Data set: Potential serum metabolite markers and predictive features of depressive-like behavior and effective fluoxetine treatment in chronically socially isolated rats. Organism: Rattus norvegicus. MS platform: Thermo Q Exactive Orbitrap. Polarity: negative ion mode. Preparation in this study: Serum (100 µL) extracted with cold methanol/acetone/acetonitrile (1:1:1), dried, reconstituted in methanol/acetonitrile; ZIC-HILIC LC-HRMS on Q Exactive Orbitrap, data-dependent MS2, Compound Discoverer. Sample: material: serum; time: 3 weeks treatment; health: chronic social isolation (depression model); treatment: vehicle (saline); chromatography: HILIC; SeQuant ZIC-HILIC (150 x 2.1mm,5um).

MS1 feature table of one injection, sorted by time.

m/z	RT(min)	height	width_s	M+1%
216.8773	27.35	9.8e4	108	-
66.0097	27.35	8.6e4	47	-
185.8664	27.35	8.6e4	135	-
235.9265	27.35	7.1e4	13	-
163.8406	27.35	5.3e4	142	-
89.0028	27.35	4.2e4	57	-
186.8984	27.35	3.4e4	118	-
205.8402	27.35	1.8e4	125	-
232.9317	27.35	1.4e4	13	-
288.7665	27.35	1.1e4	87	-
123.9032	27.35	9.1e3	138	-
265.8507	27.35	8.3e3	24	-
317.8303	27.41	1.0e4	20	-
89.0482	27.52	2.4e4	20	-
315.8332	27.52	1.1e4	77	-
170.8850	27.52	8.6e3	111	-
188.8623	27.58	4.4e4	111	-
138.0320	27.58	3.8e4	111	-
212.8853	27.58	1.7e4	111	-
187.8735	27.58	8.8e3	78	-
188.8955	27.63	1.3e4	98	-
75.0091	27.69	2.0e5	24	-
83.0255	27.74	9.7e4	98	-
90.0284	27.80	5.7e5	61	-
92.0351	27.80	5.6e5	34	-
86.0002	27.80	2.6e5	61	-
118.9054	27.80	1.3e5	71	-
66.0097	27.80	9.5e4	41	-
201.8224	27.80	8.3e3	27	-
142.8696	27.86	1.4e4	78	-
89.0046	27.91	1.6e4	24	-
162.8475	27.91	1.2e4	58	-
149.9982	27.91	8.3e3	64	-
143.8663	27.97	2.9e5	111	3
122.8955	27.97	1.3e5	105	-
125.8744	27.97	5.0e4	169	-
120.9002	27.97	1.2e4	37	-
77.0157	27.97	9.3e3	41	-
141.8692	28.03	5.1e5	115	-
214.8806	28.03	3.0e5	111	-
103.0411	28.03	1.8e5	54	-
124.8924	28.03	4.1e4	95	-
221.8428	28.03	4.0e4	122	-
163.9093	28.03	3.7e4	182	-
139.8740	28.03	3.4e4	108	-
241.8992	28.03	2.9e4	95	-
180.8797	28.03	2.9e4	159	-
127.8715	28.03	2.9e4	176	-
168.8879	28.03	2.9e4	108	-
139.9044	28.03	9.7e3	27	-
260.8157	28.03	8.8e3	95	-
223.8399	28.03	7.9e3	95	-
89.0029	28.14	3.1e4	27	-
89.0225	28.20	1.3e5	48	-
257.8193	28.25	3.5e5	115	-
255.8223	28.25	3.5e5	115	-
132.8691	28.25	2.1e5	37	-
75.0090	28.25	2.0e5	14	-
259.8160	28.25	1.2e5	115	-
219.8458	28.25	6.0e4	122	-
89.0472	28.25	3.1e4	34	-
89.0338	28.25	2.2e4	20	-
140.9873	28.25	1.7e4	37	-
207.8373	28.25	1.6e4	142	-
209.8342	28.25	8.0e3	44	-
222.8303	28.31	2.3e4	105	-
253.8269	28.31	2.1e4	105	-
224.8274	28.31	1.9e4	88	-
92.0351	28.37	4.9e5	24	-
120.9025	28.48	4.3e4	105	-
256.8221	28.48	2.2e4	119	-
75.0089	28.54	1.7e5	24	-
119.9483	28.54	1.3e5	78	-
258.8189	28.54	2.4e4	119	-
261.8130	28.54	1.5e4	105	-
200.8062	28.65	1.2e4	85	-
186.8649	28.65	8.9e3	150	-
245.8947	28.71	1.3e4	116	-
92.0351	28.76	4.1e5	37	-
86.0002	28.76	2.5e5	61	-
83.0255	28.76	9.6e4	34	-
89.0350	28.76	1.4e4	44	-
87.0095	28.82	4.5e5	20	-
66.0097	28.82	9.8e4	64	-
178.8813	28.82	6.5e4	176	-
141.8692	28.88	1.7e5	58	-
164.8401	28.88	1.0e4	128	-
132.8691	28.93	1.6e5	65	-
103.0411	28.93	1.2e5	37	-
201.8028	28.93	1.0e5	95	-
193.8162	28.93	5.1e4	92	-
243.8993	28.93	3.3e4	119	-
203.7996	28.93	8.6e3	92	-
61.9883	28.99	5.6e5	20	-
89.0478	28.99	2.2e4	41	-
140.9873	28.99	1.2e4	58	-
323.7356	28.99	9.8e3	105	-
218.8768	28.99	9.0e3	120	-
213.8898	29.04	1.7e4	92	-
89.0352	29.04	1.3e4	85	-
